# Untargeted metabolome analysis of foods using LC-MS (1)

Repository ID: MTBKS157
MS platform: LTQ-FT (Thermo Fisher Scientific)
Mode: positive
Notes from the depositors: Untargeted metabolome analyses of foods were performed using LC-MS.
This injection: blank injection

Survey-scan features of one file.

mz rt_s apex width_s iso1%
789.165 5691 4.4e3 21 -
552.422 5691 4.2e3 21 -
394.587 5691 3.4e3 19 -
424.943 5691 3.3e3 24 -
460.353 5691 2.5e3 30 -
920.684 5691 2.3e3 17 -
345.282 5695 4.6e3 86 -
690.530 5697 5.6e3 45 -
789.174 5697 3.8e3 32 -
343.266 5697 3.3e3 23 -
281.247 5697 2.9e3 56 -
424.946 5697 2.8e3 32 -
298.246 5697 2.5e3 36 -
613.811 5700 5.4e3 43 -
552.434 5700 3.3e3 17 -
394.598 5702 2.5e3 19 -
314.269 5702 2.3e3 36 -
283.263 5704 5.5e3 19 21
343.266 5706 3.7e3 30 -
394.591 5706 3.7e3 15 -
328.275 5708 5.2e3 43 -
552.422 5708 4.1e3 24 -
552.429 5710 3.4e3 32 -
360.264 5710 2.6e3 43 -
249.206 5710 2.6e3 35 -
324.207 5712 4.2e3 113 -
198.185 5712 2.3e3 15 -
394.298 5714 4.9e3 290 -
454.247 5714 3.5e3 80 -
373.240 5717 3.1e3 22 -
394.594 5717 2.9e3 32 -
472.257 5719 4.5e3 38 -
546.400 5719 4.0e3 44 -
789.161 5721 3.7e3 13 -
920.681 5721 2.5e3 28 -
314.269 5723 3.0e3 13 -
427.291 5725 3.2e3 30 -
328.274 5728 5.0e3 17 -
690.557 5728 3.0e3 13 -
613.832 5728 2.8e3 13 -
789.184 5730 3.8e3 46 -
345.282 5732 4.6e3 62 19
422.257 5732 2.9e3 35 -
279.232 5732 2.7e3 36 -
1381.044 5732 2.4e3 15 -
613.821 5734 4.5e3 16 -
314.269 5734 3.1e3 26 -
341.251 5736 5.2e3 132 -
373.240 5736 3.0e3 26 -
690.503 5738 4.5e3 16 -
394.578 5738 2.3e3 16 -
249.206 5740 2.5e3 16 -
346.259 5742 2.6e3 122 -
440.304 5744 3.0e3 62 -
552.433 5744 2.8e3 12 -
502.374 5744 2.8e3 37 31
329.287 5744 2.6e3 38 -
667.607 5746 2.3e3 38 -
431.243 5746 2.3e3 113 -
343.266 5748 3.1e3 26 -
298.246 5748 2.4e3 10 -
394.602 5750 2.5e3 16 -
1084.658 5752 3.7e3 38 65
1380.982 5752 2.6e3 14 -
328.275 5756 5.5e3 32 -
613.784 5756 4.3e3 26 -
789.149 5756 3.2e3 8 -
690.477 5760 3.6e3 22 -
454.283 5760 3.4e3 48 -
440.304 5760 2.8e3 24 -
789.118 5760 2.7e3 8 -
690.488 5760 2.6e3 12 -
298.246 5760 2.3e3 16 -
360.264 5760 2.3e3 22 -
685.525 5762 2.7e3 84 -
644.591 5762 2.3e3 34 -
1041.635 5764 4.6e3 36 -
373.240 5766 3.0e3 34 -
422.257 5768 2.7e3 47 33
690.501 5770 5.1e3 22 -
249.206 5770 3.0e3 32 -
613.773 5774 3.9e3 32 -
394.586 5774 2.6e3 24 -
690.512 5776 5.7e3 12 -
789.149 5776 4.2e3 12 -
552.413 5776 3.7e3 10 -
394.583 5776 3.0e3 14 -
424.936 5776 2.7e3 10 -
281.247 5778 2.4e3 18 -
328.275 5780 5.9e3 30 19
329.287 5780 2.3e3 37 -
613.799 5784 5.1e3 52 -
343.266 5784 3.4e3 37 -
249.206 5784 2.3e3 20 -
979.579 5786 2.3e3 32 48
671.546 5792 5.5e3 109 42
613.786 5792 5.2e3 15 -
552.410 5792 3.2e3 11 -
424.932 5792 2.4e3 29 -
440.304 5794 3.2e3 35 -
